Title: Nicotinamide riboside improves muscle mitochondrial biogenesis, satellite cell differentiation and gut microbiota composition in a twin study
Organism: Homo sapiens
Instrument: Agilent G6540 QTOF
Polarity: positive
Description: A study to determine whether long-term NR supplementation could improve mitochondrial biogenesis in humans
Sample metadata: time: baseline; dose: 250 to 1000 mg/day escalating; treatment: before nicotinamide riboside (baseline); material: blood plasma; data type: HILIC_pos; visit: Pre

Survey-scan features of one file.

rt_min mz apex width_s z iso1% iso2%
4.77 1348.742 9.8e2 8 - - -
4.77 355.281 8.7e2 10 - - -
4.77 1213.267 7.0e2 7 - - -
4.77 1009.307 6.1e2 7 - - -
4.77 1417.229 5.5e2 7 - - -
4.77 975.315 5.5e2 7 - - -
4.77 331.209 5.3e2 12 - - -
4.78 1076.791 1.2e3 9 - - -
4.78 1043.800 1.0e3 10 - - -
4.78 940.818 1.0e3 8 - - -
4.78 1416.729 9.6e2 7 - - -
4.78 217.104 7.5e2 4 - - -
4.78 1383.233 7.2e2 7 - - -
4.78 457.349 6.8e2 9 - - -
4.78 215.124 6.5e2 14 - - -
4.78 1519.720 5.8e2 7 1 65 -
4.78 1315.248 5.6e2 7 2 132 -
4.78 1111.285 5.3e2 7 - - -
4.78 907.325 5.1e2 9 2 156 -
4.78 1587.194 5.0e2 7 2 179 -
4.78 1179.274 4.8e2 7 - - -
4.79 140.068 1.8e3 10 - - -
4.79 443.333 1.5e3 10 1 28 -
4.79 1212.768 1.2e3 9 - - -
4.79 430.161 4.3e2 14 - - -
4.80 273.167 7.8e2 11 - - -
4.80 1077.293 6.4e2 7 - - -
4.80 1145.279 5.7e2 7 - - -
4.80 840.843 5.1e2 9 - - -
4.80 136.112 4.4e2 22 - - -
4.80 195.183 4.3e2 16 - - -
4.81 125.032 5.7e2 12 - - -
4.81 259.152 5.4e2 10 - - -
4.81 559.513 5.1e2 10 - - -
4.81 147.992 4.4e2 7 - - -
4.81 898.789 4.2e2 6 - - -
4.81 1508.669 4.1e2 4 - - -
4.82 1236.728 7.4e2 4 - - -
4.82 1372.699 5.1e2 4 - - -
4.82 309.227 4.7e2 6 - - -
4.83 1032.767 7.3e2 7 - - -
4.83 145.986 6.8e2 8 - - -
4.83 1100.754 5.6e2 5 - - -
4.83 1288.748 5.0e2 4 - - -
4.83 1152.774 4.8e2 4 - - -
4.83 948.816 4.7e2 5 - - -
4.84 828.807 9.1e2 6 - - -
4.84 896.793 7.4e2 6 - - -
4.84 964.779 7.0e2 5 - - -
4.84 540.887 6.7e2 7 - - -
4.84 395.357 6.2e2 7 - - -
4.84 322.283 5.6e2 10 - - -
4.84 880.820 5.5e2 4 - - -
4.84 1304.717 5.2e2 5 - - -
4.84 407.333 5.0e2 4 - - -
4.84 237.233 4.5e2 13 - - -
4.84 744.847 4.4e2 5 - - -
4.84 1084.788 4.2e2 6 - - -
4.85 255.098 1.2e3 3 - - -
4.85 556.860 1.1e3 5 - - -
4.85 360.322 1.0e3 14 - - -
4.85 692.830 9.1e2 10 - - -
4.85 624.847 7.8e2 9 - - -
4.85 1168.743 6.0e2 4 - - -
4.85 1016.802 4.7e2 4 - - -
4.85 242.225 4.4e2 4 - - -
4.86 173.079 1.5e3 13 - - -
4.86 608.874 1.2e3 9 - - -
4.86 488.872 8.8e2 7 - - -
4.86 760.819 7.9e2 10 - - -
4.86 126.102 6.7e2 2 - - -
4.86 311.256 6.1e2 11 - - -
4.86 265.114 4.1e2 9 - - -
4.87 230.158 8.9e2 7 - - -
4.87 377.325 6.9e2 15 - - -
4.87 676.858 6.2e2 3 - - -
4.87 138.055 5.4e2 13 - - -
4.87 685.434 4.9e2 15 - - -
4.87 587.544 4.6e2 19 - - -
4.88 194.021 1.5e3 3 - - -
4.88 133.032 1.5e3 3 - - -
4.88 424.362 1.4e3 40 - - -
4.88 707.493 6.4e2 6 - - -
4.88 669.932 6.4e2 2 - - -
4.88 615.482 4.8e2 21 - - -
4.89 250.177 1.3e3 9 - - -
4.89 104.053 8.1e2 3 - - -
4.89 308.292 5.1e2 7 - - -
4.89 59.060 4.1e2 24 - - -
4.90 526.430 1.9e3 89 - - -
4.90 395.352 9.5e2 8 - - -
4.90 227.170 6.8e2 5 - - -
4.90 450.318 6.2e2 11 - - -
4.90 223.152 4.5e2 6 - - -
4.91 144.102 1.2e3 4 - - -
4.91 352.897 9.3e2 11 - - -
4.91 556.853 7.8e2 9 - - -
4.91 230.155 5.9e2 6 - - -
4.92 614.482 1.0e3 29 - - -
4.92 838.830 6.9e2 4 - - -
